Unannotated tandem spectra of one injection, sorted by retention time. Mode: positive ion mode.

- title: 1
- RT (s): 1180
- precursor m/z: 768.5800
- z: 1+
m/e;RelativeIntensity
184.081;100
185.045;17
526.393;5
527.382;9

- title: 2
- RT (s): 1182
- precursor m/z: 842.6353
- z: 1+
m/e;RelativeIntensity
183.999;14
550.514;6
701.013;4
767.647;5
782.558;8
783.614;59
784.736;100

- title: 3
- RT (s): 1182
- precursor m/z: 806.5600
m/e;RelativeIntensity
146.982;42
184.073;7
601.519;23
623.501;100
747.493;56
806.567;32

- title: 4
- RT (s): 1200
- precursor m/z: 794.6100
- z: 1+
m/e;RelativeIntensity
184.087;83
611.535;17
734.950;12
735.568;100

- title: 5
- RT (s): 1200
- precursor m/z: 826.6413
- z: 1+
m/e;RelativeIntensity
184.094;28
243.271;3
279.197;3
377.335;4
405.465;5
462.443;25
464.399;11
520.409;5
525.355;3
544.377;4
586.727;4
627.809;3
643.573;8
685.827;10
686.984;5
765.753;5
766.631;11
767.554;100
768.623;52
770.354;5
773.463;5
781.208;7
790.750;3
791.694;7
794.694;5
795.916;9
796.843;15
797.683;9
808.712;6
809.573;9
816.848;4

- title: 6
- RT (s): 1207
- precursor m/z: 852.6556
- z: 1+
m/e;RelativeIntensity
184.120;6
255.297;4
283.300;4
464.354;12
465.345;6
489.555;3
490.397;9
571.479;3
585.645;4
652.465;4
669.625;8
711.627;4
724.539;4
735.655;13
739.514;3
751.758;3
770.660;5
791.649;6
792.594;11
793.719;100
794.745;64
795.884;7
796.606;3
798.982;5
801.121;4
816.804;4
817.734;9
818.762;4
822.836;3
832.763;7
833.878;4
834.855;13
835.765;11

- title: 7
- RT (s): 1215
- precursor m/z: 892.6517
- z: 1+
m/e;RelativeIntensity
761.663;13
832.770;4
833.659;7
834.708;100
874.810;4

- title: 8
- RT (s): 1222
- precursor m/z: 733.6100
m/e;RelativeIntensity
184.073;100
185.077;25
186.077;12

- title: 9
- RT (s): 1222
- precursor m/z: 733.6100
m/e;RelativeIntensity
184.058;100
185.021;28
186.097;12
715.733;16

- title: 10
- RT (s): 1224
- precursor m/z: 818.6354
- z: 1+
m/e;RelativeIntensity
184.063;18
758.972;4
759.651;23
760.715;100

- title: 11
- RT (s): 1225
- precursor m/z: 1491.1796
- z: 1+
m/e;RelativeIntensity
731.720;51
745.716;4
760.710;70
774.736;9
943.762;100

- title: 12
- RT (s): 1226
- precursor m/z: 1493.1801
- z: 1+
m/e;RelativeIntensity
731.728;42
732.747;54
733.779;20
760.739;48
761.739;76
762.783;33
774.776;3
775.849;7
776.943;4
943.205;5
943.897;47
944.834;100
945.845;66

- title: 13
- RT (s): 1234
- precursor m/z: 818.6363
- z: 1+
m/e;RelativeIntensity
183.998;28
504.447;6
552.498;4
677.312;4
759.640;11
760.740;100

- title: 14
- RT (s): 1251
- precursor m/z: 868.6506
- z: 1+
m/e;RelativeIntensity
502.334;31
504.380;6
506.477;19
584.450;18
588.505;7
603.684;4
808.615;56
809.587;34
810.685;100
833.673;4
841.950;3
850.527;5

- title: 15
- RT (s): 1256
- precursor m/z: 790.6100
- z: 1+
m/e;RelativeIntensity
125.000;4
184.073;100
185.077;41
186.077;41
187.081;9

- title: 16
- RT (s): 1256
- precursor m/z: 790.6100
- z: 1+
m/e;RelativeIntensity
184.038;100
185.059;37
186.035;30
187.089;5

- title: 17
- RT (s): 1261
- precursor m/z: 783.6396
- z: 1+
m/e;RelativeIntensity
184.041;100
185.039;3
723.590;12
724.570;15
765.739;12

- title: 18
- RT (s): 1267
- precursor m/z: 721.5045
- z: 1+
m/e;RelativeIntensity
184.095;100
185.132;10
283.209;3
325.155;3
462.421;5
509.475;3
575.721;9
580.780;3
596.837;9
597.647;13
619.728;4
661.488;7
663.556;13
675.576;6
677.455;5
702.678;3
703.621;10

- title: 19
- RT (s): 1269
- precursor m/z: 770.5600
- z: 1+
m/e;RelativeIntensity
146.982;23
184.073;100
341.306;4
342.307;5
565.518;10
587.501;10
629.541;8
711.490;4

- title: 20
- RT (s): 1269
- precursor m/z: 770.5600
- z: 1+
m/e;RelativeIntensity
184.073;5
627.660;10
628.659;29
629.625;100
711.586;13

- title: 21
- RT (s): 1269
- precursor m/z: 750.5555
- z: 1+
m/e;RelativeIntensity
146.982;16
184.073;100
185.077;25
186.077;9
387.288;4
604.537;6
626.519;8

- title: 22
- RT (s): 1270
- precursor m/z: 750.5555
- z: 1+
m/e;RelativeIntensity
184.076;79
185.129;14
361.324;4
364.286;12
387.434;5
390.283;16
392.317;9
625.634;100
626.607;72
651.616;3
663.561;7
706.648;4
707.698;6
732.572;9

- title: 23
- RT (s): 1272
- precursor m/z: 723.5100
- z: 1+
m/e;RelativeIntensity
184.092;12
185.123;8
186.126;17
187.145;5
255.316;3
345.254;5
363.224;6
415.275;5
479.380;4
483.284;4
576.630;5
577.665;4
579.400;3
593.426;5
598.720;24
599.638;82
603.743;5
607.700;4
625.622;39
663.614;54
664.578;100
665.693;3
680.721;5
687.816;3
689.682;4
704.915;12
705.614;39
706.618;18

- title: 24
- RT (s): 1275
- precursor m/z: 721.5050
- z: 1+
m/e;RelativeIntensity
124.999;3
184.073;100
185.077;27
186.077;16

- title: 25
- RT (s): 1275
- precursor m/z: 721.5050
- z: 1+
m/e;RelativeIntensity
184.080;100
185.111;29
186.191;18
283.263;4
479.418;6
480.404;6
596.743;4
597.685;4

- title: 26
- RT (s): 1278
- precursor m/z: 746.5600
m/e;RelativeIntensity
184.076;100
185.053;14
603.625;7
604.659;14
605.621;74
728.726;7

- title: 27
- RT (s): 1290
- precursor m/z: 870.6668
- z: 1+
m/e;RelativeIntensity
104.105;5
146.074;5
150.813;7
153.052;5
173.203;5
184.073;100
237.072;6
242.933;6
308.004;12
342.716;6
473.762;5
515.298;7
538.621;6
546.750;8
614.177;6
696.363;6
792.518;5

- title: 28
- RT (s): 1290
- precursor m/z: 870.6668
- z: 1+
m/e;RelativeIntensity
184.177;3
490.409;11
811.526;19
812.765;100

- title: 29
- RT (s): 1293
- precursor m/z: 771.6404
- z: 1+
m/e;RelativeIntensity
184.108;100
711.663;14
712.642;3
753.729;11

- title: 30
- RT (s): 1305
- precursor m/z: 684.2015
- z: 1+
m/e;RelativeIntensity
147.065;7
149.045;37
167.055;6
207.032;7
221.084;49
223.063;7
225.043;35
239.095;18
266.284;5
266.999;8
281.051;20
285.009;26
299.061;16
324.987;4
341.018;100
355.070;69
359.028;99
400.984;18
415.036;3
418.995;6
429.088;35
475.003;8

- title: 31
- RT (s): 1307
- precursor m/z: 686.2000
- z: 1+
m/e;RelativeIntensity
147.065;10
149.045;66
151.042;15
167.055;11
207.032;11
221.084;73
222.084;18
223.080;25
225.043;60
226.043;13
227.038;12
239.094;31
266.284;10
267.287;12
281.051;17
283.048;17
285.009;29
287.007;17
299.061;21
301.059;12
341.017;87
342.018;52
343.015;100
355.069;58
356.070;32
357.067;63
359.028;88
360.028;46
361.026;95
400.988;12
402.982;23
420.993;9
429.088;19
430.089;15
431.087;38
477.000;10

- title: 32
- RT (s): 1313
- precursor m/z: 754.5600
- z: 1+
m/e;RelativeIntensity
361.278;12
362.308;24
363.312;13
392.398;69
393.342;100
394.311;52
735.669;8
736.653;44

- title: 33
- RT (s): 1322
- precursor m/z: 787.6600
m/e;RelativeIntensity
184.062;100
185.038;14
186.099;4
768.833;8
769.786;10

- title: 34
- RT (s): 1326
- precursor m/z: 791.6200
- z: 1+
m/e;RelativeIntensity
125.000;3
184.073;100
185.077;28
186.077;17

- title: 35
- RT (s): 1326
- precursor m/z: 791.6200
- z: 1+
m/e;RelativeIntensity
184.067;100
185.074;27
186.063;12

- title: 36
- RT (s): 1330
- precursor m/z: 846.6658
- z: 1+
m/e;RelativeIntensity
124.070;6
126.084;6
145.165;5
146.981;17
154.096;5
184.073;100
212.242;6
213.134;5
271.244;6
348.135;6
374.081;7
508.254;6
631.942;5
641.586;8
700.214;5
734.075;7
787.551;13
838.409;5

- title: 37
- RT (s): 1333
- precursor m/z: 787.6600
m/e;RelativeIntensity
184.094;100
185.159;26
186.115;7
768.950;4
769.781;15

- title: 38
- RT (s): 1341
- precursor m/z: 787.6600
m/e;RelativeIntensity
184.094;100
185.050;20
186.137;4
768.795;8
769.795;10

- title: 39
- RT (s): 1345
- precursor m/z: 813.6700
m/e;RelativeIntensity
184.065;100
185.063;19
186.063;5
794.878;15
795.783;13

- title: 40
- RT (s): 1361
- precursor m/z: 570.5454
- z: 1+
m/e;RelativeIntensity
121.153;4
123.164;5
135.151;9
137.183;5
149.183;6
151.172;4
163.165;3
225.253;50
272.341;100
299.294;49
328.372;20
496.551;9
553.521;4

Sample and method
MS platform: LTQ Velos ETD
Method: LC-MS/MS lipidomics, positive mode
Run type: pooled QC
Title: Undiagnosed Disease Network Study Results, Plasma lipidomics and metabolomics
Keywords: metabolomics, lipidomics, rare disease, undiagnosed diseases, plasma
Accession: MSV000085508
